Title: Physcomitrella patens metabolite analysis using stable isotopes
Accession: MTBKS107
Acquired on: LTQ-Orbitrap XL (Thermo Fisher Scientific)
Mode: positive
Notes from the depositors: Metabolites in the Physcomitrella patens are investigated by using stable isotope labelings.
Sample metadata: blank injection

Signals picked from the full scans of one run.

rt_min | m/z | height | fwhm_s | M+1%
37.66 | 255.232 | 3.9e3 | 37 | -
37.66 | 375.293 | 3.4e3 | 18 | -
37.66 | 598.380 | 3.1e3 | 18 | -
37.70 | 280.129 | 6.3e3 | 192 | -
37.70 | 297.170 | 5.3e3 | 424 | -
37.70 | 125.986 | 3.7e3 | 18 | -
37.74 | 363.293 | 1.4e4 | 271 | -
37.74 | 225.149 | 4.7e3 | 58 | -
37.74 | 377.236 | 4.4e3 | 25 | -
37.74 | 334.259 | 4.4e3 | 28 | -
37.74 | 299.149 | 4.3e3 | 128 | -
37.74 | 456.296 | 4.0e3 | 26 | -
37.74 | 590.317 | 3.9e3 | 35 | -
37.74 | 366.285 | 3.9e3 | 13 | -
37.74 | 188.637 | 3.6e3 | 13 | -
37.74 | 494.332 | 3.1e3 | 25 | -
37.79 | 394.316 | 5.3e3 | 25 | -
37.79 | 357.191 | 4.5e3 | 134 | -
37.79 | 335.226 | 4.2e3 | 84 | -
37.79 | 563.362 | 4.1e3 | 18 | -
37.79 | 370.222 | 3.8e3 | 40 | -
37.79 | 111.080 | 3.1e3 | 41 | -
37.83 | 283.190 | 7.6e3 | 79 | -
37.83 | 400.233 | 6.3e3 | 732 | -
37.83 | 604.333 | 5.2e3 | 192 | -
37.83 | 646.380 | 4.6e3 | 189 | -
37.83 | 167.107 | 4.3e3 | 41 | -
37.83 | 364.269 | 4.1e3 | 72 | -
37.83 | 610.380 | 4.1e3 | 59 | -
37.83 | 188.630 | 3.6e3 | 23 | -
37.83 | 464.249 | 3.4e3 | 15 | -
37.83 | 431.283 | 3.1e3 | 20 | -
37.87 | 251.164 | 4.4e3 | 36 | -
37.87 | 443.264 | 3.6e3 | 26 | -
37.91 | 328.248 | 1.1e4 | 46 | -
37.91 | 582.348 | 3.6e3 | 15 | -
38.00 | 139.112 | 4.5e3 | 46 | -
38.04 | 236.164 | 4.9e3 | 41 | -
38.04 | 402.321 | 3.4e3 | 26 | -
38.08 | 373.241 | 9.5e3 | 412 | -
38.08 | 544.312 | 6.0e3 | 342 | -
38.08 | 535.331 | 4.6e3 | 91 | -
38.08 | 342.254 | 4.5e3 | 18 | -
38.08 | 401.254 | 3.5e3 | 23 | -
38.08 | 636.359 | 3.4e3 | 53 | -
38.13 | 372.238 | 1.2e4 | 613 | -
38.13 | 171.102 | 8.5e3 | 1011 | -
38.13 | 344.280 | 7.4e3 | 128 | -
38.13 | 198.360 | 6.5e3 | 26 | -
38.13 | 652.390 | 6.2e3 | 62 | -
38.13 | 172.977 | 5.7e3 | 91 | -
38.13 | 125.986 | 5.4e3 | 10 | -
38.13 | 522.291 | 4.9e3 | 98 | -
38.13 | 200.996 | 4.6e3 | 108 | -
38.13 | 519.336 | 4.6e3 | 23 | -
38.13 | 113.060 | 4.6e3 | 43 | -
38.13 | 255.123 | 4.5e3 | 26 | -
38.13 | 223.133 | 4.3e3 | 23 | -
38.13 | 522.364 | 4.2e3 | 41 | -
38.13 | 489.257 | 3.9e3 | 43 | -
38.13 | 694.437 | 3.7e3 | 23 | -
38.17 | 399.238 | 4.4e3 | 259 | -
38.17 | 244.191 | 3.9e3 | 28 | -
38.17 | 678.406 | 3.6e3 | 36 | -
38.17 | 211.169 | 3.2e3 | 15 | -
38.21 | 359.206 | 5.1e3 | 137 | -
38.21 | 199.133 | 5.0e3 | 215 | -
38.21 | 185.117 | 4.8e3 | 26 | -
38.21 | 403.252 | 3.7e3 | 28 | -
38.21 | 151.112 | 3.5e3 | 23 | -
38.21 | 281.211 | 3.4e3 | 31 | -
38.21 | 223.169 | 3.4e3 | 23 | -
38.21 | 313.165 | 3.0e3 | 18 | -
38.25 | 213.112 | 6.4e3 | 771 | -
38.25 | 257.175 | 4.3e3 | 90 | -
38.25 | 267.268 | 4.3e3 | 41 | -
38.25 | 568.333 | 4.2e3 | 28 | -
38.30 | 232.980 | 7.1e3 | 38 | -
38.30 | 555.175 | 4.0e3 | 13 | -
38.30 | 316.175 | 3.5e3 | 18 | -
38.34 | 149.045 | 7.5e3 | 46 | -
38.34 | 356.243 | 5.5e3 | 320 | -
38.34 | 197.081 | 5.3e3 | 135 | -
38.34 | 383.243 | 4.8e3 | 21 | -
38.34 | 516.281 | 4.1e3 | 92 | -
38.34 | 546.291 | 4.1e3 | 46 | -
38.34 | 622.343 | 3.8e3 | 26 | -
38.34 | 447.315 | 3.4e3 | 36 | -
38.38 | 368.228 | 4.9e3 | 137 | -
38.38 | 500.286 | 4.4e3 | 90 | -
38.38 | 708.417 | 4.1e3 | 46 | -
38.38 | 406.139 | 3.9e3 | 18 | -
38.42 | 163.991 | 4.3e3 | 56 | -
38.47 | 331.231 | 5.4e3 | 107 | -
38.47 | 402.321 | 3.7e3 | 21 | -
38.47 | 476.249 | 3.5e3 | 23 | -
38.51 | 285.170 | 1.0e4 | 537 | -
38.51 | 538.359 | 4.3e3 | 33 | -
38.51 | 706.401 | 3.9e3 | 15 | -
38.51 | 690.442 | 3.3e3 | 28 | -
38.55 | 269.175 | 9.1e3 | 596 | -
38.55 | 578.317 | 5.1e3 | 31 | -
38.55 | 678.406 | 3.9e3 | 33 | -
38.55 | 424.291 | 3.8e3 | 15 | -
38.55 | 532.385 | 3.6e3 | 41 | -
38.60 | 386.254 | 1.3e4 | 766 | -
38.60 | 311.185 | 7.9e3 | 359 | -
38.60 | 428.264 | 7.8e3 | 407 | -
38.60 | 510.291 | 5.0e3 | 72 | -
38.60 | 167.107 | 4.5e3 | 87 | -
38.60 | 387.238 | 4.3e3 | 18 | -
38.60 | 183.138 | 3.9e3 | 67 | -
38.60 | 316.093 | 3.6e3 | 15 | -
38.60 | 720.416 | 3.3e3 | 10 | -
38.64 | 393.240 | 1.2e4 | 644 | -
38.64 | 198.364 | 7.2e3 | 33 | -
38.64 | 271.190 | 6.8e3 | 33 | -
38.64 | 315.180 | 5.7e3 | 204 | -
38.64 | 652.390 | 5.6e3 | 146 | -
38.64 | 519.336 | 5.1e3 | 31 | -
38.64 | 125.096 | 4.9e3 | 46 | -
38.64 | 446.239 | 4.7e3 | 100 | -
38.64 | 236.165 | 4.4e3 | 49 | -
38.64 | 121.101 | 4.4e3 | 64 | -
38.64 | 630.385 | 4.3e3 | 38 | -
38.64 | 514.338 | 4.2e3 | 67 | -
38.64 | 225.149 | 4.1e3 | 26 | -
38.64 | 323.186 | 4.0e3 | 26 | -
38.64 | 662.411 | 4.0e3 | 21 | -
38.64 | 486.270 | 3.6e3 | 15 | -
38.64 | 636.359 | 3.6e3 | 21 | -
38.64 | 188.623 | 3.1e3 | 62 | -
38.68 | 386.290 | 1.1e4 | 36 | -
38.68 | 185.117 | 3.7e3 | 18 | -
38.72 | 432.238 | 1.2e4 | 18 | -
38.77 | 360.274 | 1.0e4 | 392 | -
38.77 | 271.190 | 8.0e3 | 74 | -
38.77 | 387.180 | 6.5e3 | 18 | -
38.77 | 154.159 | 5.4e3 | 186 | -
38.81 | 257.193 | 5.9e3 | 10 | -
38.81 | 514.301 | 5.0e3 | 101 | -
38.81 | 319.231 | 4.4e3 | 54 | -
38.81 | 560.307 | 4.3e3 | 110 | -
38.81 | 255.123 | 4.3e3 | 18 | -
38.81 | 479.305 | 4.1e3 | 122 | -
38.81 | 489.325 | 4.0e3 | 49 | -
38.81 | 155.143 | 3.8e3 | 33 | -
38.81 | 313.165 | 3.7e3 | 26 | -
38.81 | 518.369 | 3.6e3 | 13 | -
38.85 | 285.206 | 1.2e4 | 46 | -
38.85 | 590.317 | 3.8e3 | 23 | -
38.90 | 298.238 | 8.1e3 | 38 | -
38.90 | 434.170 | 5.6e3 | 245 | -
38.90 | 299.149 | 4.2e3 | 69 | -
38.90 | 137.132 | 4.1e3 | 23 | -
38.90 | 355.212 | 3.8e3 | 26 | -
38.90 | 111.080 | 3.6e3 | 28 | -
38.94 | 267.196 | 5.6e3 | 174 | -
38.94 | 299.222 | 4.5e3 | 26 | -
38.94 | 407.247 | 3.6e3 | 20 | -
38.94 | 836.537 | 3.6e3 | 10 | -
38.94 | 188.632 | 2.8e3 | 15 | -
38.98 | 197.117 | 8.0e3 | 599 | -
38.98 | 341.232 | 4.6e3 | 41 | -
38.98 | 172.977 | 3.6e3 | 20 | -
38.98 | 276.181 | 3.1e3 | 21 | -
39.02 | 281.123 | 7.8e3 | 482 | -
39.02 | 329.232 | 5.4e3 | 146 | -
39.02 | 414.321 | 4.7e3 | 44 | -
39.02 | 301.201 | 4.4e3 | 38 | -
39.02 | 251.164 | 3.7e3 | 33 | -
39.07 | 359.298 | 4.9e3 | 120 | -
39.07 | 343.175 | 3.4e3 | 18 | -
39.07 | 638.375 | 3.4e3 | 15 | -
39.07 | 225.112 | 3.3e3 | 21 | -
39.11 | 264.217 | 1.2e4 | 15 | -
39.11 | 232.980 | 4.0e3 | 18 | -
39.11 | 172.153 | 3.9e3 | 64 | -
39.11 | 466.265 | 3.9e3 | 61 | -
39.11 | 334.259 | 3.6e3 | 23 | -
39.11 | 199.029 | 3.5e3 | 41 | -
39.15 | 253.216 | 3.9e3 | 90 | -
39.15 | 436.342 | 3.1e3 | 33 | -
39.19 | 316.285 | 6.9e3 | 13 | -
39.19 | 383.243 | 5.7e3 | 79 | -
39.19 | 622.416 | 4.3e3 | 67 | -
39.19 | 708.417 | 4.3e3 | 23 | -
39.19 | 516.281 | 3.9e3 | 38 | -
39.19 | 561.346 | 3.7e3 | 26 | -
39.19 | 706.437 | 3.6e3 | 41 | -
39.19 | 174.953 | 3.3e3 | 31 | -
39.24 | 223.096 | 1.1e4 | 15 | -
39.24 | 177.055 | 8.3e3 | 13 | -
39.24 | 590.317 | 3.6e3 | 18 | -
39.28 | 149.023 | 4.9e3 | 44 | -
39.28 | 580.333 | 4.7e3 | 596 | -
39.28 | 403.233 | 4.1e3 | 28 | -
39.28 | 442.316 | 3.6e3 | 23 | -
39.32 | 331.002 | 1.2e4 | 20 | -
39.32 | 424.291 | 5.5e3 | 44 | -
39.32 | 389.236 | 3.9e3 | 49 | -
39.32 | 357.227 | 3.6e3 | 41 | -
39.32 | 461.330 | 3.6e3 | 56 | -
39.36 | 284.186 | 4.4e3 | 85 | -
39.36 | 384.238 | 4.4e3 | 128 | -
39.36 | 415.233 | 4.0e3 | 143 | -
39.41 | 674.411 | 4.4e3 | 69 | -
39.41 | 376.288 | 3.8e3 | 18 | -
39.41 | 243.159 | 3.7e3 | 62 | -
39.45 | 358.259 | 1.3e4 | 375 | -
39.45 | 226.155 | 9.2e3 | 322 | -
39.45 | 241.143 | 7.1e3 | 854 | -
39.45 | 514.301 | 5.9e3 | 59 | -
39.45 | 344.316 | 5.8e3 | 269 | -
39.45 | 245.138 | 5.4e3 | 226 | -
39.45 | 274.165 | 5.0e3 | 79 | -
39.45 | 456.296 | 4.9e3 | 128 | -
39.45 | 402.212 | 4.7e3 | 87 | -
39.45 | 610.380 | 4.0e3 | 31 | -
39.45 | 460.363 | 3.7e3 | 13 | -
39.45 | 144.982 | 3.6e3 | 33 | -
39.45 | 646.416 | 3.5e3 | 20 | -
39.49 | 391.109 | 1.3e4 | 338 | -
39.49 | 618.349 | 5.2e3 | 131 | -
39.49 | 514.338 | 5.0e3 | 18 | -
39.49 | 521.315 | 4.7e3 | 74 | -
39.49 | 528.353 | 4.6e3 | 79 | -
39.49 | 704.422 | 3.1e3 | 23 | -
39.53 | 662.375 | 4.9e3 | 146 | -
39.53 | 269.138 | 4.9e3 | 629 | -
39.53 | 370.222 | 4.4e3 | 82 | -
39.53 | 678.442 | 4.0e3 | 20 | -
39.53 | 678.406 | 3.6e3 | 26 | -
39.53 | 428.337 | 3.5e3 | 38 | -
39.58 | 479.305 | 3.9e3 | 33 | -
39.58 | 345.191 | 3.6e3 | 61 | -
39.58 | 172.977 | 3.4e3 | 15 | -
39.62 | 506.369 | 4.7e3 | 33 | -
39.62 | 319.231 | 3.7e3 | 23 | -
39.62 | 163.991 | 3.3e3 | 23 | -
39.66 | 389.273 | 5.2e3 | 87 | -
39.71 | 227.201 | 7.2e3 | 26 | -
39.71 | 309.206 | 6.8e3 | 740 | -
39.71 | 648.359 | 3.7e3 | 54 | -
39.71 | 447.315 | 3.5e3 | 33 | -
39.75 | 708.417 | 4.1e3 | 20 | -
39.75 | 636.359 | 4.0e3 | 110 | -
39.75 | 516.281 | 3.8e3 | 41 | -
39.79 | 113.060 | 4.9e3 | 77 | -
39.79 | 121.101 | 4.3e3 | 23 | -
39.79 | 486.270 | 3.4e3 | 31 | -
39.79 | 188.632 | 3.3e3 | 26 | -
39.83 | 421.317 | 1.2e4 | 13 | -
39.83 | 343.248 | 7.3e3 | 49 | -
39.83 | 342.264 | 7.1e3 | 250 | -
39.83 | 650.411 | 4.7e3 | 253 | -
39.83 | 356.243 | 4.2e3 | 94 | -
39.83 | 144.982 | 4.1e3 | 18 | -
39.83 | 137.132 | 3.6e3 | 54 | -
39.83 | 563.362 | 3.3e3 | 23 | -
39.88 | 272.222 | 7.1e3 | 46 | -
39.88 | 491.341 | 5.1e3 | 13 | -
39.88 | 197.081 | 4.1e3 | 20 | -
39.88 | 464.249 | 3.8e3 | 38 | -
39.88 | 269.248 | 3.5e3 | 23 | -
39.88 | 343.175 | 3.0e3 | 23 | -
39.92 | 328.285 | 4.6e3 | 59 | -
39.92 | 405.322 | 3.9e3 | 54 | -
39.96 | 524.307 | 3.4e3 | 43 | -
40.00 | 388.306 | 5.5e3 | 117 | -
40.00 | 521.352 | 3.5e3 | 18 | -
40.05 | 269.211 | 1.0e4 | 166 | -
40.05 | 287.222 | 6.8e3 | 23 | -
40.05 | 445.280 | 4.0e3 | 26 | -
40.05 | 163.991 | 3.8e3 | 81 | -
40.09 | 271.189 | 7.4e3 | 46 | -
40.09 | 339.235 | 5.3e3 | 222 | -
40.13 | 341.196 | 7.8e3 | 785 | -
40.13 | 638.411 | 4.5e3 | 211 | -
40.13 | 676.391 | 4.1e3 | 43 | -
40.17 | 174.953 | 4.4e3 | 15 | -
40.17 | 678.442 | 3.8e3 | 28 | -
40.22 | 352.306 | 1.3e4 | 18 | -
40.22 | 307.248 | 9.6e3 | 20 | -
40.22 | 184.003 | 4.3e3 | 71 | -
40.22 | 225.112 | 4.0e3 | 36 | -
40.22 | 418.298 | 4.0e3 | 31 | -
40.22 | 622.343 | 3.2e3 | 23 | -
40.26 | 368.228 | 4.3e3 | 20 | -
40.26 | 139.112 | 4.1e3 | 92 | -
40.26 | 281.175 | 3.9e3 | 23 | -
40.30 | 433.299 | 6.1e3 | 283 | -
40.30 | 508.275 | 5.4e3 | 18 | -
40.30 | 359.206 | 5.1e3 | 120 | -
40.30 | 375.294 | 4.8e3 | 61 | -
40.30 | 200.996 | 4.4e3 | 49 | -
40.30 | 299.149 | 3.8e3 | 18 | -
40.30 | 365.236 | 3.6e3 | 28 | -
40.30 | 522.364 | 3.6e3 | 31 | -
40.34 | 239.164 | 8.6e3 | 369 | -
40.34 | 287.149 | 4.8e3 | 26 | -
40.34 | 394.280 | 3.9e3 | 49 | -
40.34 | 355.212 | 3.4e3 | 26 | -
40.39 | 299.222 | 5.3e3 | 56 | -
40.39 | 345.191 | 4.2e3 | 53 | -
40.39 | 314.269 | 4.2e3 | 59 | -
40.43 | 288.253 | 9.6e3 | 15 | -
40.43 | 416.337 | 6.1e3 | 99 | -
40.47 | 357.191 | 4.3e3 | 56 | -
40.47 | 600.374 | 4.3e3 | 18 | -
40.47 | 512.273 | 3.9e3 | 69 | -
40.51 | 406.335 | 4.6e3 | 241 | -
40.56 | 267.123 | 7.7e3 | 10 | -
40.56 | 383.243 | 5.0e3 | 122 | -
40.56 | 420.223 | 4.4e3 | 23 | -
40.56 | 172.153 | 3.5e3 | 41 | -
40.56 | 284.186 | 3.5e3 | 28 | -
40.60 | 280.129 | 8.1e3 | 245 | -
40.60 | 674.411 | 4.1e3 | 43 | -
40.60 | 300.217 | 4.1e3 | 25 | -
40.60 | 516.280 | 3.9e3 | 23 | -
40.60 | 538.359 | 3.4e3 | 26 | -
40.60 | 582.385 | 3.2e3 | 23 | -
40.60 | 236.164 | 3.1e3 | 25 | -
40.64 | 198.365 | 6.2e3 | 140 | -
40.64 | 461.294 | 5.7e3 | 445 | -
40.64 | 730.245 | 4.9e3 | 94 | -
40.64 | 584.204 | 4.5e3 | 332 | -
40.64 | 470.311 | 4.4e3 | 58 | -
40.64 | 556.348 | 4.3e3 | 18 | -
40.64 | 225.185 | 3.9e3 | 23 | -
40.64 | 452.285 | 3.8e3 | 28 | -
40.64 | 447.117 | 3.6e3 | 23 | -
40.64 | 535.331 | 3.5e3 | 51 | -
40.68 | 580.333 | 5.4e3 | 86 | -
40.68 | 227.201 | 4.6e3 | 38 | -
40.68 | 125.096 | 4.5e3 | 53 | -
40.68 | 282.251 | 4.4e3 | 30 | -
40.68 | 243.195 | 4.2e3 | 23 | -
40.68 | 660.395 | 4.1e3 | 72 | -
40.68 | 169.122 | 3.6e3 | 43 | -
40.68 | 188.622 | 3.1e3 | 64 | -
40.73 | 155.107 | 1.1e4 | 1248 | -
40.73 | 523.331 | 4.3e3 | 13 | -
40.73 | 638.375 | 4.3e3 | 28 | -
40.73 | 478.338 | 4.2e3 | 30 | -
40.73 | 431.283 | 4.1e3 | 25 | -
40.73 | 371.156 | 3.9e3 | 38 | -
40.77 | 466.265 | 4.5e3 | 46 | -
40.77 | 363.293 | 4.4e3 | 33 | -
40.77 | 171.138 | 4.0e3 | 25 | -
40.81 | 280.126 | 1.1e4 | 461 | -
40.81 | 618.349 | 4.8e3 | 95 | -
40.81 | 431.384 | 4.7e3 | 71 | -
40.81 | 174.953 | 3.9e3 | 18 | -
40.81 | 421.263 | 3.3e3 | 18 | -
40.85 | 149.023 | 3.6e3 | 30 | -
40.85 | 346.186 | 3.5e3 | 18 | -
40.94 | 289.165 | 3.8e3 | 58 | -
40.98 | 237.149 | 6.0e3 | 302 | -
40.98 | 167.107 | 4.8e3 | 41 | -
40.98 | 201.112 | 4.0e3 | 76 | -
41.06 | 424.291 | 3.3e3 | 20 | -
41.11 | 227.164 | 4.2e3 | 36 | -
41.11 | 646.416 | 4.0e3 | 41 | -
41.11 | 479.305 | 3.5e3 | 10 | -
41.11 | 299.149 | 3.3e3 | 15 | -
41.15 | 329.196 | 1.1e4 | 96 | -
41.15 | 414.285 | 7.9e3 | 577 | -
41.15 | 492.353 | 5.1e3 | 480 | -
41.15 | 582.349 | 4.2e3 | 25 | -
41.15 | 521.315 | 3.8e3 | 13 | -
41.15 | 506.369 | 3.6e3 | 15 | -
41.15 | 496.312 | 3.6e3 | 15 | -
41.15 | 648.359 | 3.3e3 | 18 | -
41.19 | 225.185 | 5.0e3 | 44 | -
41.19 | 452.286 | 4.6e3 | 18 | -
41.19 | 528.317 | 4.3e3 | 18 | -
41.28 | 563.362 | 4.4e3 | 48 | -
41.28 | 558.400 | 3.4e3 | 26 | -
41.32 | 129.127 | 9.4e3 | 13 | -
41.32 | 199.169 | 5.6e3 | 18 | -
41.32 | 836.537 | 5.4e3 | 28 | -
41.32 | 251.164 | 5.4e3 | 79 | -
41.32 | 652.390 | 4.5e3 | 44 | -
41.36 | 287.185 | 4.6e3 | 46 | -
41.36 | 339.235 | 4.5e3 | 47 | -
41.40 | 404.301 | 6.2e3 | 487 | -
41.40 | 500.286 | 5.0e3 | 151 | -
41.40 | 405.322 | 4.8e3 | 64 | -
41.40 | 393.268 | 4.1e3 | 37 | -
41.40 | 188.623 | 3.9e3 | 28 | -
41.40 | 372.319 | 3.8e3 | 15 | -
41.40 | 188.621 | 3.4e3 | 21 | -
41.45 | 405.268 | 7.1e3 | 87 | -
41.45 | 243.123 | 6.4e3 | 404 | -
41.45 | 329.232 | 5.9e3 | 149 | -
41.45 | 287.149 | 4.6e3 | 49 | -
41.45 | 734.432 | 4.2e3 | 26 | -
41.45 | 445.175 | 3.8e3 | 18 | -
